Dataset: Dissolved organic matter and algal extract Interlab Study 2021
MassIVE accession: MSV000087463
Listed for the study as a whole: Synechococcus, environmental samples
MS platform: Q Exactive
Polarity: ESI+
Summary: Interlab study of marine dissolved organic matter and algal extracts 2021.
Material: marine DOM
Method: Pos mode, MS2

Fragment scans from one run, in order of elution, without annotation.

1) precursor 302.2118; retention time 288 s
peak_mz | 69.0708 | 70.0659 | 81.0706 | 93.0705 | 95.0494 | 97.0655 | 105.0701 | 119.0858 | 137.0598 | 143.0852 | 157.1011 | 159.0802 | 173.0959 | 183.0807 | 183.1166 | 197.0949 | 215.1043 | 242.1747 | 257.1191 | 271.1051 | 285.1174 | 302.2098
Rel. Int. | 4 | 1 | 2 | 2 | 1 | 2 | 1 | 2 | 3 | 1 | 2 | 1 | 2 | 2 | 1 | 2 | 2 | 2 | 2 | 2 | 2 | 100

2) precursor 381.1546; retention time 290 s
peak_mz | 157.1015 | 164.0705 | 173.0961 | 201.0911 | 203.1072 | 215.1066 | 229.0853 | 229.1230 | 243.1031 | 257.1186 | 271.0976 | 275.1306 | 303.1281 | 317.1067 | 317.1413 | 321.1409 | 336.1459 | 345.1349 | 349.1385 | 350.1248 | 363.1526 | 364.1371
Rel. Int. | 42 | 61 | 43 | 47 | 45 | 62 | 53 | 50 | 44 | 45 | 46 | 42 | 52 | 44 | 41 | 47 | 49 | 47 | 100 | 42 | 91 | 77

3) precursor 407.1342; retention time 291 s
peak_mz | 83.0498 | 86.0972 | 120.0814 | 175.0756 | 201.0907 | 215.1069 | 243.1013 | 255.1030 | 301.1105 | 315.1264 | 325.1148 | 329.1052 | 343.1189 | 347.1171 | 347.1561 | 361.1335 | 375.1128 | 375.1548 | 389.1204 | 389.1735 | 390.1560 | 407.1381
Rel. Int. | 67 | 42 | 42 | 52 | 42 | 54 | 44 | 46 | 42 | 42 | 56 | 48 | 72 | 43 | 45 | 43 | 47 | 86 | 79 | 100 | 63 | 70

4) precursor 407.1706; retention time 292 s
peak_mz | 70.0659 | 86.0971 | 109.0651 | 111.0448 | 120.0811 | 125.0597 | 135.0804 | 145.1012 | 213.0909 | 301.1078 | 325.1158 | 343.1216 | 347.1574 | 361.1315 | 362.1606 | 371.1203 | 375.1148 | 375.1569 | 376.1398 | 389.1287 | 389.1763 | 390.1553
Rel. Int. | 47 | 79 | 49 | 46 | 51 | 50 | 45 | 45 | 48 | 51 | 60 | 95 | 53 | 58 | 50 | 52 | 57 | 100 | 62 | 72 | 95 | 64

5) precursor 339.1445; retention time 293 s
peak_mz | 88.0400 | 95.0860 | 119.0860 | 145.1006 | 161.0963 | 173.0959 | 187.1117 | 191.1061 | 201.0906 | 204.1023 | 234.1122 | 262.1085 | 275.1296 | 276.1248 | 279.1342 | 280.1192 | 280.1550 | 290.1027 | 307.1285 | 308.1121 | 321.1391 | 322.1294
Rel. Int. | 46 | 36 | 36 | 35 | 43 | 52 | 35 | 42 | 36 | 36 | 40 | 57 | 46 | 39 | 39 | 47 | 47 | 63 | 81 | 56 | 58 | 100

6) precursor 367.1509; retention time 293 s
peak_mz | 83.0500 | 147.0805 | 173.0960 | 175.0755 | 187.1119 | 191.0704 | 201.0914 | 205.0858 | 215.1074 | 217.1230 | 229.1221 | 289.1105 | 303.1222 | 307.1259 | 308.1132 | 321.1366 | 335.1223 | 348.1461 | 349.1291 | 350.1209 | 350.1606 | 367.1461
Rel. Int. | 27 | 27 | 29 | 27 | 27 | 27 | 34 | 26 | 31 | 29 | 29 | 30 | 46 | 30 | 27 | 35 | 75 | 28 | 55 | 48 | 38 | 100

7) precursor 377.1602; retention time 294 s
peak_mz | 83.0499 | 86.0971 | 95.0497 | 107.0861 | 109.0653 | 135.0806 | 185.0966 | 199.1121 | 201.0916 | 215.1070 | 227.1069 | 243.1022 | 271.0975 | 271.1338 | 285.1154 | 331.1204 | 331.1587 | 345.1060 | 345.1438 | 359.1140 | 359.1564 | 360.1454
Rel. Int. | 40 | 52 | 36 | 39 | 33 | 32 | 35 | 34 | 37 | 37 | 36 | 33 | 32 | 40 | 37 | 44 | 38 | 43 | 45 | 46 | 100 | 53

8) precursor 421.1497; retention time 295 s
peak_mz | 86.0972 | 116.0713 | 119.0860 | 120.0812 | 147.0804 | 159.0808 | 176.0921 | 199.1116 | 201.0918 | 213.0914 | 255.1014 | 283.1333 | 297.1120 | 315.1245 | 343.1219 | 357.1333 | 361.1348 | 375.1469 | 389.1329 | 389.1719 | 403.1415 | 421.1542
Rel. Int. | 44 | 45 | 37 | 100 | 41 | 39 | 53 | 41 | 38 | 45 | 42 | 37 | 41 | 38 | 46 | 46 | 47 | 57 | 48 | 46 | 73 | 88

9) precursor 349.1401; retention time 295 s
peak_mz | 122.0606 | 145.1012 | 157.1016 | 159.0803 | 173.0954 | 201.0912 | 229.0870 | 229.1201 | 243.1031 | 257.1168 | 285.1144 | 289.1138 | 290.1042 | 303.1256 | 304.1201 | 317.1130 | 317.1498 | 331.1264 | 331.1615 | 332.1117 | 332.1501 | 349.1384
Rel. Int. | 15 | 15 | 18 | 15 | 14 | 14 | 13 | 14 | 15 | 16 | 13 | 20 | 13 | 22 | 14 | 27 | 15 | 34 | 16 | 16 | 22 | 100

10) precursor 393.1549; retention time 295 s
peak_mz | 83.0499 | 93.0706 | 173.0966 | 185.0967 | 187.1107 | 197.0950 | 217.0866 | 241.1220 | 255.1026 | 269.1178 | 273.1136 | 287.1308 | 301.1448 | 315.1279 | 316.1194 | 329.1393 | 347.1521 | 348.1458 | 361.1390 | 362.1249 | 375.1482 | 376.1386
Rel. Int. | 41 | 43 | 43 | 41 | 45 | 40 | 41 | 55 | 38 | 43 | 38 | 43 | 42 | 43 | 42 | 50 | 54 | 38 | 79 | 44 | 93 | 100

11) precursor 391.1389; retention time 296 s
peak_mz | 83.0499 | 93.0706 | 109.0653 | 145.1013 | 149.0236 | 185.0962 | 189.0914 | 197.0967 | 211.1121 | 271.0978 | 285.1139 | 299.1300 | 313.1108 | 327.1234 | 331.1229 | 345.1357 | 346.1287 | 359.1207 | 373.1302 | 373.1727 | 374.1255 | 374.1644
Rel. Int. | 67 | 59 | 82 | 65 | 59 | 64 | 59 | 62 | 62 | 61 | 60 | 75 | 76 | 72 | 64 | 69 | 58 | 74 | 100 | 82 | 61 | 69

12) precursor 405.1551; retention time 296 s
peak_mz | 81.0706 | 93.0703 | 105.0706 | 109.0655 | 119.0862 | 159.0806 | 163.0754 | 199.1121 | 239.1068 | 253.1228 | 257.1176 | 299.0924 | 299.1295 | 313.1455 | 327.1251 | 331.1231 | 341.1398 | 345.1396 | 359.1520 | 373.1381 | 387.1503 | 388.1429
Rel. Int. | 40 | 45 | 44 | 51 | 41 | 44 | 40 | 39 | 48 | 53 | 46 | 54 | 47 | 43 | 47 | 44 | 53 | 53 | 54 | 72 | 100 | 54

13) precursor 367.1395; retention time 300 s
peak_mz | 147.0808 | 173.0960 | 177.0911 | 187.1123 | 201.0912 | 215.1063 | 217.1227 | 219.1017 | 229.1229 | 243.1018 | 257.1176 | 261.1139 | 275.1296 | 303.1249 | 317.1088 | 318.1337 | 321.1353 | 335.1232 | 349.1334 | 349.1735 | 350.1238 | 350.1645
Rel. Int. | 45 | 60 | 46 | 48 | 45 | 53 | 45 | 48 | 46 | 54 | 48 | 48 | 48 | 59 | 44 | 43 | 61 | 100 | 80 | 43 | 52 | 63

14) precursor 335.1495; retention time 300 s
peak_mz | 93.0706 | 119.0860 | 159.0805 | 173.0960 | 187.1114 | 201.0910 | 215.1059 | 229.0853 | 229.1209 | 243.0996 | 258.1122 | 271.1328 | 289.1077 | 289.1419 | 290.1404 | 299.1299 | 303.0965 | 303.1331 | 304.1191 | 317.1060 | 317.1433 | 318.1346
Rel. Int. | 48 | 46 | 52 | 61 | 45 | 55 | 66 | 48 | 63 | 56 | 52 | 62 | 62 | 56 | 47 | 49 | 50 | 100 | 53 | 50 | 95 | 87

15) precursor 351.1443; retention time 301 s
peak_mz | 145.1014 | 157.1016 | 159.0804 | 173.0966 | 199.1114 | 203.1065 | 213.0910 | 217.1227 | 227.1058 | 231.1020 | 245.1148 | 259.1317 | 273.1140 | 277.1189 | 287.1293 | 291.1298 | 292.1191 | 305.1380 | 315.1228 | 319.1292 | 333.1392 | 334.1297
Rel. Int. | 46 | 37 | 50 | 43 | 45 | 40 | 39 | 38 | 44 | 38 | 45 | 40 | 54 | 87 | 49 | 52 | 44 | 49 | 42 | 100 | 80 | 58

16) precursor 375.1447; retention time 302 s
peak_mz | 70.0659 | 86.0972 | 93.0708 | 95.0498 | 107.0860 | 109.0653 | 119.0861 | 159.0809 | 206.1182 | 225.1283 | 241.1232 | 255.1029 | 269.0817 | 269.1190 | 283.1336 | 311.1289 | 315.1293 | 329.1418 | 343.1276 | 357.1393 | 358.1664 | 358.2045
Rel. Int. | 81 | 57 | 51 | 48 | 51 | 58 | 51 | 51 | 71 | 52 | 50 | 50 | 48 | 61 | 51 | 50 | 55 | 100 | 49 | 89 | 57 | 50

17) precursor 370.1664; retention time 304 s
peak_mz | 58.0662 | 83.0499 | 95.0498 | 109.0651 | 121.0651 | 135.0805 | 173.0962 | 175.0750 | 189.0911 | 211.0750 | 217.0860 | 229.0864 | 247.0963 | 268.1345 | 278.1019 | 292.1183 | 307.1175 | 328.1539 | 338.1231 | 352.1374 | 353.1194 | 370.1633
Rel. Int. | 10 | 6 | 6 | 6 | 5 | 6 | 7 | 6 | 6 | 5 | 5 | 5 | 6 | 7 | 6 | 7 | 5 | 6 | 8 | 8 | 6 | 100

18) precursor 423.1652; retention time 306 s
peak_mz | 83.0502 | 86.0974 | 120.0814 | 171.1176 | 173.0969 | 213.0923 | 227.1072 | 243.1035 | 255.1030 | 285.1147 | 299.1292 | 313.1089 | 327.1248 | 345.1402 | 346.1314 | 359.1524 | 363.1119 | 378.1573 | 391.1486 | 405.1623 | 406.1528 | 423.1603
Rel. Int. | 55 | 63 | 56 | 46 | 45 | 50 | 46 | 52 | 49 | 47 | 50 | 46 | 57 | 57 | 47 | 51 | 47 | 59 | 79 | 86 | 51 | 100

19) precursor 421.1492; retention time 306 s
peak_mz | 70.0662 | 86.0971 | 93.0708 | 95.0501 | 107.0866 | 120.0809 | 135.0809 | 147.0810 | 195.1162 | 227.1080 | 255.1028 | 283.1337 | 315.1259 | 357.1349 | 361.1323 | 375.1497 | 389.1318 | 389.1728 | 403.1382 | 403.1926 | 404.1767 | 421.1457
Rel. Int. | 46 | 100 | 36 | 45 | 37 | 65 | 39 | 40 | 38 | 52 | 46 | 41 | 50 | 38 | 47 | 52 | 40 | 37 | 63 | 58 | 58 | 89

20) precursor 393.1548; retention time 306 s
peak_mz | 109.0653 | 159.0808 | 197.0966 | 201.0908 | 227.1072 | 241.0860 | 241.1230 | 269.1181 | 273.1140 | 283.1335 | 287.1296 | 294.2420 | 311.1290 | 316.1199 | 329.1397 | 333.1399 | 347.1527 | 357.1364 | 361.1421 | 375.1486 | 376.1393 | 376.1767
Rel. Int. | 53 | 55 | 52 | 56 | 86 | 51 | 71 | 52 | 57 | 56 | 70 | 78 | 53 | 64 | 75 | 80 | 52 | 63 | 74 | 100 | 67 | 52

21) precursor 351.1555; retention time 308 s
peak_mz | 109.0652 | 157.1012 | 161.0961 | 173.0958 | 201.0912 | 227.1075 | 231.0990 | 245.1153 | 246.1115 | 259.1328 | 273.1145 | 274.1086 | 287.1287 | 291.1304 | 305.1403 | 306.1349 | 319.1282 | 320.1141 | 333.1382 | 334.1285 | 334.1673 | 351.1530
Rel. Int. | 20 | 23 | 21 | 21 | 20 | 24 | 28 | 22 | 21 | 23 | 24 | 21 | 34 | 29 | 28 | 28 | 48 | 22 | 40 | 34 | 20 | 100

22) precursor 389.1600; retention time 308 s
peak_mz | 81.0708 | 86.0972 | 93.0707 | 95.0500 | 107.0863 | 109.0656 | 121.0654 | 135.0811 | 146.0969 | 146.1182 | 183.1161 | 185.0972 | 197.1303 | 215.1406 | 225.1273 | 227.1077 | 243.1378 | 283.1353 | 329.1067 | 330.1382 | 343.1557 | 371.1577
Rel. Int. | 49 | 100 | 45 | 58 | 45 | 62 | 43 | 56 | 46 | 49 | 47 | 46 | 73 | 62 | 43 | 43 | 47 | 61 | 45 | 44 | 55 | 49

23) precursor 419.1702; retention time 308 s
peak_mz | 69.0344 | 70.0661 | 83.0499 | 95.0499 | 109.0655 | 119.0859 | 125.0599 | 147.0803 | 149.0598 | 159.0808 | 197.0967 | 225.1280 | 227.1068 | 241.1219 | 267.1386 | 299.1303 | 341.1415 | 359.1543 | 373.1689 | 387.1549 | 401.1687 | 402.1581
Rel. Int. | 55 | 100 | 65 | 62 | 54 | 46 | 47 | 57 | 49 | 48 | 50 | 52 | 49 | 48 | 45 | 54 | 45 | 60 | 58 | 47 | 99 | 72

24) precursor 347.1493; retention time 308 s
peak_mz | 83.0498 | 93.0704 | 95.0497 | 105.0704 | 109.0651 | 121.0649 | 157.1013 | 171.1165 | 173.0964 | 176.1431 | 185.0959 | 199.1116 | 213.0918 | 227.1077 | 241.1225 | 283.1336 | 287.1324 | 301.1444 | 315.1308 | 316.1912 | 329.1426 | 330.1367
Rel. Int. | 48 | 48 | 47 | 50 | 49 | 48 | 55 | 66 | 48 | 56 | 48 | 55 | 59 | 49 | 81 | 62 | 55 | 82 | 53 | 100 | 75 | 59

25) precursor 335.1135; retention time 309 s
peak_mz | 119.0859 | 145.1012 | 157.1014 | 159.1167 | 173.0961 | 187.1114 | 201.0909 | 215.1062 | 229.0847 | 229.1209 | 243.1369 | 257.1196 | 258.1121 | 271.1322 | 275.1335 | 289.1102 | 289.1468 | 290.1408 | 303.1356 | 304.1195 | 317.1431 | 318.1360
Rel. Int. | 49 | 45 | 48 | 45 | 55 | 54 | 62 | 72 | 51 | 63 | 50 | 46 | 51 | 53 | 50 | 55 | 65 | 45 | 91 | 53 | 100 | 71

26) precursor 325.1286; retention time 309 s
peak_mz | 109.0653 | 119.0859 | 159.0811 | 161.0965 | 173.0961 | 175.1119 | 191.1070 | 201.0912 | 205.0851 | 219.1008 | 233.1147 | 247.0945 | 248.0926 | 261.1129 | 276.0874 | 276.1232 | 279.1241 | 294.1011 | 294.1342 | 307.1212 | 308.1152 | 308.1472
Rel. Int. | 69 | 74 | 65 | 70 | 77 | 64 | 77 | 80 | 75 | 100 | 66 | 90 | 74 | 87 | 67 | 85 | 82 | 71 | 67 | 95 | 92 | 76

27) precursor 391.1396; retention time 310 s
peak_mz | 95.0497 | 109.0655 | 119.0859 | 135.0808 | 149.0236 | 159.0806 | 215.1071 | 225.1273 | 227.1069 | 239.1075 | 285.1135 | 294.2432 | 299.1297 | 327.1234 | 331.1234 | 331.1613 | 345.1343 | 359.1584 | 373.1326 | 373.1765 | 374.1605 | 391.1448
Rel. Int. | 32 | 40 | 31 | 31 | 37 | 30 | 33 | 34 | 29 | 32 | 42 | 46 | 33 | 31 | 45 | 30 | 36 | 39 | 44 | 43 | 33 | 100

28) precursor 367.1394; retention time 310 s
peak_mz | 119.0856 | 173.0967 | 187.1124 | 201.0920 | 203.1062 | 215.1066 | 229.0858 | 229.1229 | 247.0942 | 257.1175 | 261.1117 | 275.1299 | 289.1090 | 303.1231 | 321.1363 | 331.1179 | 335.1197 | 335.1603 | 349.1284 | 350.1243 | 350.1590 | 367.1445
Rel. Int. | 35 | 35 | 33 | 43 | 41 | 34 | 36 | 33 | 36 | 34 | 37 | 40 | 42 | 44 | 39 | 32 | 66 | 42 | 49 | 46 | 37 | 100

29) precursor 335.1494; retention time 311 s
peak_mz | 109.0652 | 131.0857 | 143.0858 | 145.1011 | 147.0806 | 157.1011 | 159.0804 | 185.0956 | 187.1118 | 201.0908 | 215.1067 | 229.0860 | 229.1218 | 243.1370 | 257.1180 | 271.1339 | 275.1334 | 289.1446 | 303.1342 | 304.1194 | 317.1420 | 318.1344
Rel. Int. | 57 | 52 | 56 | 58 | 54 | 68 | 64 | 57 | 57 | 72 | 69 | 52 | 60 | 63 | 62 | 71 | 62 | 59 | 94 | 52 | 100 | 73

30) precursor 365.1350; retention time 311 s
peak_mz | 108.0448 | 161.0961 | 164.0706 | 173.0964 | 182.0808 | 215.1068 | 231.0998 | 259.1058 | 273.1183 | 287.0990 | 288.1237 | 291.1336 | 305.1093 | 305.1472 | 319.1213 | 320.1501 | 333.1439 | 337.1381 | 347.1163 | 347.1558 | 348.1461 | 365.1335
Rel. Int. | 16 | 12 | 12 | 12 | 19 | 15 | 15 | 18 | 15 | 12 | 14 | 22 | 15 | 14 | 14 | 12 | 20 | 15 | 17 | 17 | 20 | 100

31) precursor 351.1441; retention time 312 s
peak_mz | 95.0498 | 159.0808 | 159.1171 | 173.0963 | 175.0757 | 185.0962 | 203.1064 | 227.1068 | 231.1018 | 241.1218 | 245.1166 | 259.1329 | 273.1133 | 274.1082 | 287.1287 | 291.1288 | 305.1400 | 306.1344 | 315.1227 | 319.1295 | 333.1370 | 334.1295
Rel. Int. | 36 | 46 | 38 | 41 | 37 | 46 | 42 | 41 | 41 | 44 | 42 | 38 | 45 | 40 | 49 | 44 | 57 | 42 | 42 | 100 | 89 | 79

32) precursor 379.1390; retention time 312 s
peak_mz | 95.0498 | 109.0653 | 119.0861 | 157.1011 | 173.0960 | 199.1115 | 213.0913 | 231.1021 | 241.0852 | 245.1172 | 255.1380 | 273.1132 | 287.1302 | 301.1099 | 315.1247 | 319.1235 | 347.1240 | 347.1591 | 361.1301 | 361.1727 | 362.1234 | 362.1604
Rel. Int. | 51 | 47 | 57 | 49 | 49 | 53 | 67 | 58 | 62 | 50 | 51 | 85 | 58 | 58 | 63 | 61 | 68 | 79 | 100 | 49 | 56 | 73

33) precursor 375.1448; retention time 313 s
peak_mz | 70.0660 | 81.0708 | 83.0500 | 93.0707 | 95.0499 | 105.0704 | 107.0860 | 109.0654 | 133.1015 | 135.0806 | 157.1021 | 213.0923 | 215.1076 | 227.1083 | 255.1030 | 269.1180 | 283.1342 | 315.1289 | 329.1404 | 343.1270 | 357.1337 | 358.1272
Rel. Int. | 63 | 56 | 64 | 58 | 60 | 54 | 55 | 61 | 54 | 77 | 68 | 54 | 54 | 60 | 63 | 81 | 74 | 75 | 84 | 60 | 100 | 74

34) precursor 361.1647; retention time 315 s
peak_mz | 81.0708 | 83.0498 | 93.0707 | 95.0863 | 109.0652 | 114.0919 | 119.0855 | 157.1012 | 227.1068 | 241.1217 | 255.1005 | 255.1376 | 269.1183 | 272.2006 | 297.1486 | 301.1095 | 315.1288 | 315.1559 | 329.1129 | 329.1470 | 343.1570 | 344.1536
Rel. Int. | 76 | 67 | 70 | 67 | 81 | 68 | 74 | 75 | 74 | 73 | 73 | 69 | 86 | 74 | 77 | 66 | 89 | 89 | 66 | 67 | 100 | 79

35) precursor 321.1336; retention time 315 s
peak_mz | 119.0862 | 133.1013 | 145.1014 | 157.1019 | 159.0809 | 159.1170 | 173.0967 | 187.0747 | 187.1116 | 201.0910 | 215.1062 | 229.1208 | 243.1034 | 257.1185 | 261.1174 | 275.1291 | 276.1248 | 289.1177 | 289.1542 | 290.1394 | 303.1280 | 304.1190
Rel. Int. | 60 | 42 | 48 | 54 | 48 | 57 | 54 | 43 | 56 | 58 | 84 | 54 | 44 | 52 | 55 | 77 | 41 | 77 | 100 | 54 | 74 | 52

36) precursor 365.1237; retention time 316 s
peak_mz | 109.0650 | 119.0858 | 157.1016 | 213.0924 | 215.1072 | 227.1069 | 231.1004 | 259.1060 | 259.1342 | 273.1181 | 287.1326 | 291.1327 | 301.1444 | 305.1471 | 319.1567 | 329.1396 | 333.1048 | 333.1446 | 334.1295 | 347.1113 | 347.1552 | 348.1445
Rel. Int. | 50 | 51 | 54 | 49 | 54 | 60 | 48 | 100 | 49 | 56 | 57 | 68 | 85 | 50 | 66 | 49 | 51 | 82 | 49 | 65 | 75 | 83

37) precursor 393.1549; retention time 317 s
peak_mz | 86.0973 | 105.0704 | 109.0653 | 120.0812 | 173.0968 | 199.1120 | 213.0913 | 217.0862 | 227.1070 | 241.1225 | 255.1023 | 255.1395 | 269.1176 | 283.1355 | 287.1295 | 315.1264 | 329.1401 | 333.1367 | 347.1512 | 361.1377 | 375.1478 | 376.1419
Rel. Int. | 46 | 49 | 46 | 48 | 49 | 47 | 47 | 47 | 80 | 49 | 46 | 46 | 50 | 58 | 60 | 50 | 63 | 62 | 69 | 80 | 100 | 52

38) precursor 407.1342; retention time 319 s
peak_mz | 83.0499 | 93.0706 | 109.0655 | 119.0859 | 120.0811 | 135.0808 | 149.0599 | 215.1068 | 255.1026 | 283.1333 | 287.0939 | 301.1453 | 315.1267 | 330.1359 | 347.1165 | 347.1566 | 361.1269 | 361.1689 | 375.1532 | 389.1675 | 390.1544 | 407.1379
Rel. Int. | 47 | 49 | 58 | 46 | 40 | 54 | 42 | 40 | 43 | 42 | 40 | 55 | 44 | 43 | 44 | 40 | 50 | 44 | 60 | 100 | 76 | 53

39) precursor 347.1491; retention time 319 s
peak_mz | 99.0447 | 105.0704 | 119.0858 | 143.0859 | 157.1013 | 171.1163 | 199.1123 | 213.0917 | 215.1069 | 227.1068 | 241.1225 | 255.1380 | 259.1317 | 269.1187 | 270.1127 | 273.1138 | 283.1336 | 287.1306 | 301.1445 | 302.1433 | 316.1187 | 329.1413
Rel. Int. | 67 | 50 | 49 | 51 | 56 | 53 | 60 | 46 | 61 | 72 | 67 | 55 | 50 | 46 | 44 | 44 | 63 | 65 | 79 | 44 | 47 | 100

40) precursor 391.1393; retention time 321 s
peak_mz | 86.0975 | 95.0501 | 105.0708 | 107.0866 | 109.0654 | 119.0862 | 149.0240 | 157.1021 | 227.1080 | 239.1073 | 241.1236 | 243.1022 | 257.1187 | 285.1126 | 299.1302 | 313.1089 | 327.1262 | 345.1347 | 345.1743 | 373.1266 | 373.1734 | 391.1451
Rel. Int. | 37 | 37 | 38 | 33 | 34 | 34 | 34 | 37 | 33 | 31 | 34 | 33 | 36 | 45 | 40 | 35 | 36 | 49 | 38 | 44 | 45 | 100

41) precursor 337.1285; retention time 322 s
peak_mz | 145.1015 | 159.1168 | 161.0964 | 173.0961 | 175.0749 | 189.0914 | 203.1070 | 213.0920 | 217.0841 | 217.1212 | 231.1006 | 245.0916 | 245.1180 | 259.0945 | 273.1115 | 291.1248 | 305.1115 | 305.1496 | 319.1184 | 319.1563 | 320.1136 | 320.1499
Rel. Int. | 62 | 57 | 57 | 71 | 54 | 68 | 56 | 55 | 59 | 57 | 93 | 100 | 63 | 73 | 53 | 73 | 94 | 58 | 82 | 68 | 56 | 73

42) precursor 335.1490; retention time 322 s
peak_mz | 107.0860 | 119.0859 | 145.1017 | 157.1011 | 159.1168 | 171.1173 | 173.0956 | 187.1118 | 201.0910 | 211.1114 | 215.1064 | 229.0851 | 229.1221 | 243.1377 | 257.1150 | 258.1152 | 271.1343 | 275.1334 | 289.1465 | 303.1336 | 317.1419 | 318.1362
Rel. Int. | 53 | 60 | 52 | 65 | 47 | 49 | 56 | 65 | 62 | 48 | 72 | 54 | 74 | 58 | 61 | 50 | 66 | 51 | 54 | 100 | 87 | 83

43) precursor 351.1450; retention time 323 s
peak_mz | 109.0652 | 119.0858 | 157.1017 | 159.1170 | 173.0962 | 185.0971 | 203.1073 | 217.1226 | 227.1061 | 231.0998 | 241.1219 | 245.1170 | 259.1338 | 273.1136 | 287.1286 | 291.1245 | 305.1389 | 315.1230 | 319.1158 | 320.1138 | 333.1371 | 334.1306
Rel. Int. | 48 | 59 | 54 | 52 | 51 | 57 | 52 | 47 | 63 | 63 | 60 | 73 | 51 | 65 | 75 | 66 | 70 | 52 | 65 | 47 | 100 | 67

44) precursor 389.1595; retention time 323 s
peak_mz | 79.0552 | 83.0499 | 86.0971 | 87.0448 | 95.0498 | 107.0861 | 109.0654 | 114.0918 | 121.0654 | 145.1013 | 189.0914 | 215.1393 | 227.1078 | 241.1230 | 269.1180 | 283.1338 | 325.1425 | 329.1040 | 329.1463 | 343.1569 | 371.1531 | 372.1474
Rel. Int. | 37 | 37 | 100 | 36 | 39 | 42 | 43 | 46 | 38 | 42 | 37 | 83 | 36 | 51 | 43 | 45 | 44 | 37 | 39 | 52 | 73 | 53

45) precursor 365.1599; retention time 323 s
peak_mz | 120.0810 | 133.1015 | 161.0963 | 173.0957 | 185.0951 | 199.1119 | 201.0915 | 215.1066 | 227.1069 | 231.1022 | 241.1228 | 245.1151 | 259.0944 | 273.1117 | 287.1289 | 301.1443 | 319.1174 | 319.1576 | 329.1391 | 333.1435 | 347.1526 | 348.1461
Rel. Int. | 64 | 43 | 53 | 72 | 51 | 53 | 44 | 54 | 54 | 44 | 56 | 50 | 64 | 57 | 49 | 89 | 45 | 54 | 49 | 100 | 80 | 82

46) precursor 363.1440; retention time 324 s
peak_mz | 81.0709 | 107.0864 | 114.0919 | 120.0812 | 145.1022 | 147.1176 | 173.0964 | 187.1125 | 211.1128 | 215.1082 | 229.0872 | 243.0997 | 257.1161 | 271.1342 | 285.1153 | 299.1296 | 303.1280 | 317.1408 | 331.1262 | 345.1366 | 345.2202 | 346.1675
Rel. Int. | 42 | 39 | 49 | 55 | 41 | 44 | 53 | 44 | 42 | 44 | 40 | 65 | 60 | 48 | 52 | 56 | 63 | 71 | 39 | 100 | 54 | 49

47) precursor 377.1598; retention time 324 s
peak_mz | 72.0817 | 109.0655 | 119.0861 | 135.0806 | 157.1021 | 159.0809 | 185.0971 | 187.1126 | 201.0911 | 215.1083 | 227.1079 | 229.0868 | 239.1065 | 243.1012 | 271.1353 | 299.1301 | 313.1450 | 317.1440 | 331.1568 | 345.1464 | 359.1540 | 360.1427
Rel. Int. | 54 | 54 | 54 | 57 | 51 | 65 | 51 | 50 | 64 | 50 | 54 | 53 | 54 | 57 | 50 | 53 | 75 | 60 | 70 | 82 | 100 | 69

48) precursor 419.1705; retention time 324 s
peak_mz | 83.0500 | 93.0706 | 95.0498 | 97.0654 | 105.0704 | 107.0859 | 109.0653 | 119.0857 | 135.0807 | 149.0599 | 151.0753 | 199.1119 | 201.0915 | 239.1072 | 253.1225 | 313.1427 | 341.1409 | 373.1671 | 387.1534 | 401.1237 | 401.1684 | 402.1599
Rel. Int. | 61 | 51 | 60 | 50 | 54 | 50 | 57 | 53 | 59 | 49 | 49 | 52 | 54 | 50 | 64 | 66 | 55 | 50 | 61 | 57 | 100 | 61

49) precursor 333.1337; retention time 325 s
peak_mz | 81.0705 | 95.0861 | 105.0703 | 135.0807 | 145.1013 | 157.1017 | 171.1170 | 173.0965 | 185.0960 | 199.1119 | 213.0903 | 213.1269 | 227.1062 | 241.1214 | 255.0989 | 269.1191 | 273.1151 | 287.1292 | 301.1170 | 315.1264 | 315.1624 | 316.1558
Rel. Int. | 44 | 48 | 46 | 47 | 47 | 64 | 57 | 55 | 71 | 57 | 60 | 51 | 80 | 80 | 47 | 50 | 73 | 100 | 87 | 73 | 63 | 51

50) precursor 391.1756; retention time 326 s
peak_mz | 86.0971 | 107.0862 | 119.0860 | 135.0805 | 149.0233 | 157.1010 | 159.0807 | 199.1121 | 211.1124 | 215.1065 | 219.1166 | 239.1068 | 257.1169 | 267.1390 | 299.1302 | 313.1093 | 327.1607 | 345.1346 | 345.1737 | 359.1611 | 373.1324 | 373.1754
Rel. Int. | 100 | 60 | 70 | 62 | 70 | 62 | 59 | 58 | 60 | 64 | 58 | 57 | 71 | 62 | 62 | 61 | 62 | 80 | 57 | 64 | 81 | 100

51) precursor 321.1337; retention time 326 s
peak_mz | 107.0860 | 119.0856 | 145.1013 | 159.0804 | 159.1168 | 171.1167 | 173.0961 | 182.0269 | 187.0752 | 187.1118 | 201.0907 | 215.1071 | 229.1214 | 243.1007 | 257.1159 | 275.1297 | 289.1178 | 289.1553 | 303.1272 | 303.1631 | 304.1204 | 304.1568
Rel. Int. | 60 | 58 | 65 | 70 | 53 | 58 | 74 | 87 | 58 | 73 | 78 | 94 | 71 | 87 | 64 | 100 | 94 | 58 | 99 | 62 | 82 | 57

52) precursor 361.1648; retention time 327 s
peak_mz | 81.0707 | 93.0706 | 109.0652 | 119.0859 | 157.1013 | 169.1016 | 199.1120 | 213.0910 | 213.1276 | 227.1070 | 241.1227 | 255.1016 | 283.1332 | 287.1293 | 301.1091 | 301.1465 | 315.1223 | 315.1596 | 329.1050 | 343.1195 | 343.1572 | 344.1506
Rel. Int. | 55 | 62 | 63 | 60 | 55 | 48 | 57 | 48 | 51 | 64 | 50 | 48 | 58 | 48 | 50 | 54 | 62 | 77 | 53 | 52 | 100 | 70

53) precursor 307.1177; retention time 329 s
peak_mz | 119.0858 | 121.0653 | 145.1012 | 157.1014 | 159.0806 | 159.1172 | 173.0962 | 187.0755 | 187.1116 | 201.0909 | 201.1273 | 215.1064 | 219.1000 | 243.1010 | 247.0981 | 261.1153 | 261.1468 | 262.1453 | 276.1242 | 289.1115 | 289.1466 | 290.1406
Rel. Int. | 65 | 56 | 76 | 61 | 75 | 69 | 97 | 80 | 82 | 100 | 60 | 81 | 57 | 59 | 88 | 77 | 59 | 61 | 56 | 63 | 75 | 72

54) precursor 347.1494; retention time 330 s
peak_mz | 81.0707 | 93.0706 | 109.0652 | 123.0808 | 147.0806 | 157.1008 | 173.0962 | 185.0958 | 199.1125 | 213.0912 | 213.1279 | 227.1068 | 229.1227 | 241.1217 | 255.0996 | 255.1389 | 283.1334 | 287.1308 | 301.1446 | 315.1313 | 329.1404 | 330.1351
Rel. Int. | 46 | 42 | 49 | 46 | 43 | 53 | 48 | 51 | 51 | 47 | 58 | 64 | 46 | 70 | 58 | 47 | 53 | 51 | 100 | 48 | 69 | 45

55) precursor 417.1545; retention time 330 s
peak_mz | 83.0499 | 86.0974 | 93.0704 | 95.0496 | 105.0703 | 107.0861 | 109.0654 | 119.0861 | 121.0650 | 135.0807 | 147.0808 | 151.0757 | 153.0547 | 157.1013 | 159.0808 | 161.0600 | 173.0966 | 175.0756 | 201.0918 | 209.0962 | 399.1486 | 417.1501
Rel. Int. | 37 | 26 | 33 | 35 | 29 | 31 | 32 | 35 | 35 | 29 | 29 | 26 | 27 | 36 | 28 | 29 | 28 | 31 | 32 | 26 | 47 | 100

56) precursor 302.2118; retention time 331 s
peak_mz | 83.0499 | 145.1010 | 153.0185 | 169.1010 | 183.1168 | 187.1122 | 201.0915 | 211.1118 | 214.1596 | 215.1060 | 229.1228 | 229.1823 | 230.1857 | 243.1040 | 257.1177 | 257.1542 | 258.0527 | 259.0559 | 286.0472 | 287.0505 | 288.0536 | 302.2114
Rel. Int. | 1 | 1 | 1 | 1 | 1 | 1 | 2 | 2 | 4 | 1 | 1 | 12 | 2 | 2 | 2 | 2 | 2 | 2 | 39 | 45 | 8 | 100

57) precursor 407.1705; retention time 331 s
peak_mz | 95.0500 | 105.0704 | 109.0653 | 135.0806 | 199.1123 | 227.1067 | 241.1221 | 243.1393 | 255.1381 | 297.1125 | 311.1276 | 315.1239 | 329.1390 | 330.1344 | 343.1543 | 347.1544 | 361.1659 | 375.1571 | 389.1266 | 389.1683 | 390.1562 | 407.1758
Rel. Int. | 28 | 27 | 31 | 26 | 27 | 26 | 28 | 27 | 27 | 29 | 26 | 29 | 34 | 25 | 30 | 28 | 27 | 40 | 29 | 38 | 28 | 100

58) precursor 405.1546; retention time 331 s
peak_mz | 69.0343 | 83.0500 | 93.0704 | 95.0499 | 107.0860 | 109.0654 | 119.0859 | 135.0805 | 189.0913 | 197.0962 | 257.1175 | 271.1340 | 281.1174 | 313.1446 | 327.1248 | 341.1387 | 345.1378 | 359.1514 | 373.1365 | 387.1451 | 388.1401 | 405.1592
Rel. Int. | 25 | 28 | 33 | 27 | 31 | 28 | 32 | 30 | 27 | 25 | 28 | 26 | 33 | 34 | 33 | 35 | 30 | 40 | 31 | 41 | 27 | 100

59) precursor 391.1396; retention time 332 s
peak_mz | 69.0344 | 70.0659 | 83.0499 | 105.0705 | 107.0860 | 109.0652 | 135.0808 | 149.0235 | 183.1170 | 225.1285 | 241.1227 | 253.1227 | 271.1342 | 285.1140 | 299.1281 | 331.1201 | 345.1345 | 345.1690 | 359.1576 | 373.1326 | 373.1758 | 391.1441
Rel. Int. | 42 | 41 | 46 | 44 | 59 | 40 | 60 | 49 | 38 | 42 | 40 | 39 | 41 | 44 | 49 | 41 | 47 | 45 | 40 | 48 | 58 | 100

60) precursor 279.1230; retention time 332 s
peak_mz | 55.0552 | 58.0661 | 69.0708 | 91.0548 | 107.0860 | 119.0859 | 121.1016 | 131.0858 | 145.1012 | 149.0234 | 159.0807 | 173.0963 | 177.0908 | 187.1119 | 191.1068 | 201.0905 | 219.0987 | 220.0961 | 233.1160 | 248.0909 | 261.1102 | 262.1082
Rel. Int. | 56 | 65 | 49 | 58 | 48 | 86 | 51 | 52 | 56 | 57 | 67 | 93 | 52 | 60 | 64 | 53 | 79 | 54 | 81 | 50 | 66 | 100

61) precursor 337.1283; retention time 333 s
peak_mz | 109.0653 | 147.0809 | 159.1173 | 161.0961 | 173.0963 | 187.1119 | 189.0910 | 203.1064 | 215.1081 | 217.0838 | 217.1212 | 231.1007 | 245.1153 | 259.0946 | 273.1112 | 273.1487 | 277.1107 | 291.1246 | 305.1104 | 319.1219 | 319.1548 | 320.1480
Rel. Int. | 57 | 55 | 56 | 71 | 67 | 69 | 74 | 70 | 54 | 63 | 54 | 88 | 61 | 88 | 74 | 53 | 54 | 100 | 69 | 80 | 72 | 64

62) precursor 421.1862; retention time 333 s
peak_mz | 69.0344 | 83.0500 | 86.0975 | 95.0499 | 107.0862 | 120.0813 | 123.0806 | 213.0914 | 225.1278 | 227.1067 | 241.1227 | 253.1226 | 255.1017 | 269.1176 | 297.1124 | 315.1251 | 343.1175 | 361.1327 | 375.1427 | 389.1241 | 403.1339 | 403.1819
Rel. Int. | 61 | 70 | 69 | 78 | 65 | 73 | 58 | 60 | 65 | 69 | 63 | 63 | 76 | 86 | 70 | 64 | 77 | 58 | 72 | 82 | 100 | 78

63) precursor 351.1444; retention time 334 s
peak_mz | 119.0861 | 123.0806 | 157.1012 | 159.0803 | 159.1167 | 173.0965 | 185.0964 | 203.1060 | 217.1217 | 227.1066 | 231.1007 | 245.1160 | 259.1335 | 273.1135 | 287.1284 | 291.1261 | 305.1400 | 315.1227 | 319.1244 | 320.1140 | 333.1342 | 351.1487
Rel. Int. | 28 | 28 | 28 | 33 | 29 | 30 | 30 | 28 | 30 | 35 | 39 | 36 | 31 | 34 | 44 | 28 | 42 | 29 | 36 | 33 | 49 | 100
